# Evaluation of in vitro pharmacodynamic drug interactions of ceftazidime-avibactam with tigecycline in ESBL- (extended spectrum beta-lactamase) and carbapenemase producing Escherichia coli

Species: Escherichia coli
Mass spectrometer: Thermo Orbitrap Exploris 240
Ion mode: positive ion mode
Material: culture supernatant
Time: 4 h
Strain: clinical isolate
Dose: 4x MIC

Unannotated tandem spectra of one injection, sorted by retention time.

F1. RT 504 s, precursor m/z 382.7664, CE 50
80.9477 <9999> 82.9451 <2326> 228.4059 <8476> 228.4377 <2925> 267.0414 <785>

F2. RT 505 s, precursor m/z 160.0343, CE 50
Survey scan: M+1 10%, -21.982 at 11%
49.0027 <2470> 77.8937 <2037> 102.8656 <2248> 160.0352 <9999>

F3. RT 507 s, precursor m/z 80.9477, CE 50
44.7175 <141> 54.0339 <148> 73.2074 <137> 80.9477 <9999>

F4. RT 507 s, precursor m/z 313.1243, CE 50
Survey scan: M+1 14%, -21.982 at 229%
62.9816 <6396> 80.9480 <2556> 165.1003 <1639> 176.0645 <1632> 199.0569 <2309> 204.0145 <1301> 232.0806 <2575> 313.1244 <9999>

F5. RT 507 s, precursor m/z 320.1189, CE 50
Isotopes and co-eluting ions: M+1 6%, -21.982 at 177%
62.9817 <3989> 119.0192 <2683> 120.0034 <3869> 129.9865 <2610> 233.0879 <5488> 290.1092 <9999> 320.1194 <6435>

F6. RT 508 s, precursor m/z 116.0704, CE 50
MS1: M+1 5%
70.0650 <9999> 116.0705 <1885>

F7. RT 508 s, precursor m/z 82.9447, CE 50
49.7620 <543> 59.8190 <458> 82.9448 <9999>

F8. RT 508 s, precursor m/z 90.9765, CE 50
46.9099 <9525> 52.4827 <9164> 53.2977 <9013> 70.8685 <9999>

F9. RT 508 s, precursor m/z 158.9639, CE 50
45.7435 <1484> 82.6627 <1385> 90.9765 <9999> 100.4863 <1737> 108.2781 <1517>

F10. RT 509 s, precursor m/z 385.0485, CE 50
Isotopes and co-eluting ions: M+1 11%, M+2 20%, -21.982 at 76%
62.9818 <5117> 70.0649 <3147> 73.0316 <1289> 92.0553 <1501> 176.0664 <1880> 192.0488 <1297> 195.9955 <2505> 198.2490 <1279> 286.1510 <1908> 327.0898 <9999>

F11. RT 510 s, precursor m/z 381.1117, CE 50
62.9818 <2225> 151.0838 <1705> 268.1628 <1853> 312.1330 <1116> 313.0764 <1985> 313.1245 <9999>

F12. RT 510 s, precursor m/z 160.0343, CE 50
45.3403 <6020> 80.4479 <7636> 95.2359 <7016> 127.0192 <5956> 160.0344 <9999>

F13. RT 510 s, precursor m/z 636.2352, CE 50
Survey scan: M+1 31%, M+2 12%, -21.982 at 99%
103.3937 <908> 228.4092 <9999> 228.4391 <1556> 312.5266 <955> 319.0320 <931> 636.2363 <5400>

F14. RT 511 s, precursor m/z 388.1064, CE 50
70.0649 <2700> 120.0034 <1535> 162.0510 <1693> 178.0579 <1998> 233.0877 <2212> 251.1374 <2301> 290.1094 <3711> 320.1190 <9999>

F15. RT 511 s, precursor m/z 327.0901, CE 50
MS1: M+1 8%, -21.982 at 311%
62.9817 <9999> 176.0655 <2450> 195.9956 <3222> 309.0786 <3574> 327.0910 <8388>

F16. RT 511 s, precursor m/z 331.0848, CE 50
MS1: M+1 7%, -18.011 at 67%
62.9818 <3154> 74.9418 <2287> 124.0632 <2127> 172.1146 <1918> 225.2650 <2030> 233.0878 <4699> 263.0969 <9999>

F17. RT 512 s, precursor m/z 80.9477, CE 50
43.6499 <1293> 48.8210 <1338> 74.4145 <1535> 80.9478 <9999>

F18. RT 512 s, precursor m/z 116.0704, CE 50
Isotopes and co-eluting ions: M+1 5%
70.0650 <9999> 116.0704 <2004>

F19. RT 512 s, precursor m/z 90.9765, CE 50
41.4549 <9999> 56.3364 <7226> 56.4931 <7206> 63.8462 <7587> 76.6300 <8334>

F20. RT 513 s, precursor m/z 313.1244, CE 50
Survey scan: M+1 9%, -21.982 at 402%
62.9815 <6074> 130.0643 <1117> 165.1003 <1611> 176.0652 <1440> 232.0803 <1915> 313.1250 <9999>

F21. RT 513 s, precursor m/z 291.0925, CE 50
98.0596 <360> 98.0961 <1479> 110.0714 <422> 117.9869 <316> 132.0535 <638> 133.0371 <551> 154.0838 <1262> 160.0474 <377> 176.0658 <2688> 178.0586 <9999>

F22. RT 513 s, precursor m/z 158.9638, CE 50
50.8314 <3191> 54.0388 <3276> 90.9766 <9999> 141.2051 <3364>

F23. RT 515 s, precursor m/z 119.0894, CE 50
49.0010 <2912> 50.3583 <2372> 73.0840 <9999> 73.6922 <2308>

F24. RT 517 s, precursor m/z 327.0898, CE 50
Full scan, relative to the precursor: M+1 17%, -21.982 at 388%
57.9752 <2822> 62.9818 <9999> 100.0437 <3581> 176.0648 <2695> 195.9960 <8061> 327.0921 <9232>

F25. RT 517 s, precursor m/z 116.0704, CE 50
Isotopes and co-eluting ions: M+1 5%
70.0650 <9999> 116.0704 <2268>

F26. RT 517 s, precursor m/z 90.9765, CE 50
51.1977 <9466> 53.7894 <9999> 56.8298 <9138>

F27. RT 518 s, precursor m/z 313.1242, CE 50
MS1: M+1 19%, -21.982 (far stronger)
62.9819 <6225> 111.0692 <2118> 120.9817 <1931> 165.0991 <2571> 224.2741 <2081> 232.0806 <3217> 313.1219 <9999>

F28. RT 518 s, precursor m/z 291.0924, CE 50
98.0965 <990> 132.0530 <459> 133.0371 <454> 154.0835 <1373> 176.0654 <1527> 178.0585 <9999>

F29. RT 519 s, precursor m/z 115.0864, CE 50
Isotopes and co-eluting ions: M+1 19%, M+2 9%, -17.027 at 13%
70.0650 <9999> 115.0868 <639>

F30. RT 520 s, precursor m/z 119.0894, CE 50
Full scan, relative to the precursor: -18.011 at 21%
56.0573 <2780> 68.0885 <3047> 73.0767 <3100> 73.0843 <9999> 91.0545 <4965> 103.0547 <3408>

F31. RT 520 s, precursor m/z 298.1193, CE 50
52.6835 <1922> 52.8770 <1813> 62.3379 <2020> 71.2936 <1980> 91.6348 <1933> 94.5176 <1970> 95.4950 <2132> 145.1706 <2157> 228.4000 <6801> 228.4322 <9999>
234.1231 <2153> 279.5930 <2142> 298.1232 <3962>

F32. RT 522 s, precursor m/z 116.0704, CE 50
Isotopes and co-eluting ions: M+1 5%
70.0650 <9999> 116.0705 <1904>

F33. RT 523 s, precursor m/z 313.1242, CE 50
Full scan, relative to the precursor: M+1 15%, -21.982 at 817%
62.9817 <5185> 112.9451 <1196> 156.1880 <1110> 176.0651 <1077> 199.0573 <1269> 232.0800 <2296> 313.1231 <9999>

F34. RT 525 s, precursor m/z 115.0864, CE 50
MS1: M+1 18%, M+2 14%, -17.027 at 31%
70.0650 <9999> 115.0868 <827>

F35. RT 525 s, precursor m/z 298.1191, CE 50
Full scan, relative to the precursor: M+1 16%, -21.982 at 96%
234.1214 <8310> 282.1764 <5292> 298.1228 <9999>

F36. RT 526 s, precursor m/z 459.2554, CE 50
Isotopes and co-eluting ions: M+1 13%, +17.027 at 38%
70.0649 <9999> 141.0413 <2119> 176.9064 <2257> 229.9933 <2123> 258.1551 <3496>

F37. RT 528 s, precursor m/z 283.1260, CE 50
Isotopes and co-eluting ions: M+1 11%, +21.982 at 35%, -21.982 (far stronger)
89.9119 <2529> 136.0757 <4177> 152.0311 <5825> 161.1069 <2425> 162.0566 <2491> 170.0430 <7758> 199.8600 <2477> 283.1279 <9999>

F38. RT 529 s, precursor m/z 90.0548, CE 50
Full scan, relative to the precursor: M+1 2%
44.0494 <9999> 90.0549 <447>

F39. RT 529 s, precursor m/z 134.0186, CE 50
64.9669 <5073> 72.0570 <4765> 76.0268 <4411> 86.0603 <9999> 87.0092 <4843> 88.0297 <5820>

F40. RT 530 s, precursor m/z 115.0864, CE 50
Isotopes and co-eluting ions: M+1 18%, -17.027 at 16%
70.0650 <9999> 115.0866 <726>

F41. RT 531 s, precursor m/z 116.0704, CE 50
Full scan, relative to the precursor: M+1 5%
70.0650 <9999> 116.0704 <2081>

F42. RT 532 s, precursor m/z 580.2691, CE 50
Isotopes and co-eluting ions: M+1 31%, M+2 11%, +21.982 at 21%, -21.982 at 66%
293.1224 <1252> 339.1259 <1455> 364.1599 <2524> 477.2445 <3222> 523.2501 <1008> 580.2679 <9999>

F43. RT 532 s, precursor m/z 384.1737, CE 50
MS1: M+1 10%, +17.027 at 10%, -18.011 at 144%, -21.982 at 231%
70.0649 <5058> 119.8418 <5766> 170.0434 <9999> 180.8026 <5131> 242.9878 <4565> 259.0047 <5283> 340.1470 <8549> 384.1772 <7382>

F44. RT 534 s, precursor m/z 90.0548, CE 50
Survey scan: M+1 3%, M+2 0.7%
44.0494 <9999> 90.0547 <592>

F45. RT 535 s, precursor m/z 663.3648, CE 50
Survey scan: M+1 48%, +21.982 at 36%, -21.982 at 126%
176.0658 <853> 190.0931 <1297> 327.0803 <538> 328.3132 <499> 403.2287 <9999>

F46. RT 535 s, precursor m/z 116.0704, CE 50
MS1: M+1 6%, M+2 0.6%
70.0650 <9999> 116.0705 <2221>

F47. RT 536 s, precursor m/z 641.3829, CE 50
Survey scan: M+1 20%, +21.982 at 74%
70.0648 <9999> 252.9252 <4052> 387.2166 <4689>

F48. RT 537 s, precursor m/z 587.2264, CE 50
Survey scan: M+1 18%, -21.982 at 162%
62.9818 <2434> 139.1351 <790> 141.0905 <738> 176.0662 <2863> 195.9957 <3286> 223.9914 <1028> 309.0816 <1372> 327.0906 <9999>

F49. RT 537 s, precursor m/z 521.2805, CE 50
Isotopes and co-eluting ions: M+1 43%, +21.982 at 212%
70.0655 <9516> 73.0586 <8046> 77.8733 <9999> 128.8394 <8857> 131.0076 <8085>

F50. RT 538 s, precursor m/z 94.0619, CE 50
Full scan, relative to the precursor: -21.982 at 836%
47.0531 <9999> 47.7858 <1188> 49.7307 <1085> 78.9960 <989> 80.4987 <1169>

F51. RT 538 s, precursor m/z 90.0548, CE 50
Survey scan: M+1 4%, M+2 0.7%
44.0494 <9999> 90.0547 <471>

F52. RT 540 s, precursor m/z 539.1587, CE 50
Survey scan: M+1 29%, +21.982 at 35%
70.0651 <8857> 89.3921 <1140> 127.0870 <2292> 186.3096 <1135> 228.4140 <2793> 281.0746 <9999>

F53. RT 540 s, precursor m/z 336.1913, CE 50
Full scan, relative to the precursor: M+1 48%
58.0652 <4116> 70.0651 <1837> 82.0653 <1215> 84.0806 <9999> 110.0962 <6362> 277.9269 <1050> 319.1701 <916>

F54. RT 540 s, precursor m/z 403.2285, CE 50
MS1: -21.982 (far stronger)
50.8969 <587> 62.9815 <3305> 176.0660 <1963> 186.0505 <907> 190.0934 <2328> 299.2497 <515> 356.3853 <549> 403.2295 <9999>

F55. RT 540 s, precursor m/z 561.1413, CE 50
70.0650 <4890> 84.0807 <6610> 122.1466 <2958> 129.1021 <4384> 174.0138 <9999> 195.0402 <3278> 303.0548 <6757> 318.8011 <3676> 353.0810 <3267> 358.1056 <3355>
484.7917 <3905> 501.6036 <3225>

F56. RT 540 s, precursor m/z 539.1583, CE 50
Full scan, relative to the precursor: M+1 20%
60.0698 <3718> 70.0651 <9999> 281.0773 <5214> 484.2785 <4260>

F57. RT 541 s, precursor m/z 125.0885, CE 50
56.0494 <9221> 56.0776 <7878> 67.0638 <8617> 125.0898 <9999>

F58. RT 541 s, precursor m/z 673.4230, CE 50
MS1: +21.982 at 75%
81.2132 <1191> 94.9485 <1081> 94.9847 <1230> 145.1961 <1504> 228.4245 <9999> 314.4698 <1194> 364.8837 <1156>

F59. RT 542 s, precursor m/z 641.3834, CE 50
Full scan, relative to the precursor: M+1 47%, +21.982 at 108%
70.0652 <9999> 332.2050 <5244> 403.2313 <5331> 444.3358 <5371>

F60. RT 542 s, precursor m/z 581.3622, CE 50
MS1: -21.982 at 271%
70.0652 <2656> 178.9762 <2330> 481.2136 <2474> 482.2967 <9999> 483.7297 <2428> 581.3685 <7909>

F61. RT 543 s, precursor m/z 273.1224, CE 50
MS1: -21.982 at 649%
53.2399 <520> 90.1398 <477> 102.5507 <471> 111.4852 <437> 129.1468 <444> 160.4971 <444> 162.9482 <463> 228.4173 <9999> 273.1227 <4609>

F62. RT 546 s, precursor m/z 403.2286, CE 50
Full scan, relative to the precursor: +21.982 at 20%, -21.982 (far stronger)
62.9816 <3469> 176.0657 <1207> 190.0920 <1959> 403.2280 <9999>

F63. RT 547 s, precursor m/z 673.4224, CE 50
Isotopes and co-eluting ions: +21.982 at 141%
228.3219 <1931> 228.3682 <2229> 228.4178 <9999> 228.4709 <2671> 228.5176 <1354> 490.8143 <1239> 556.8336 <1322> 654.2508 <1415>
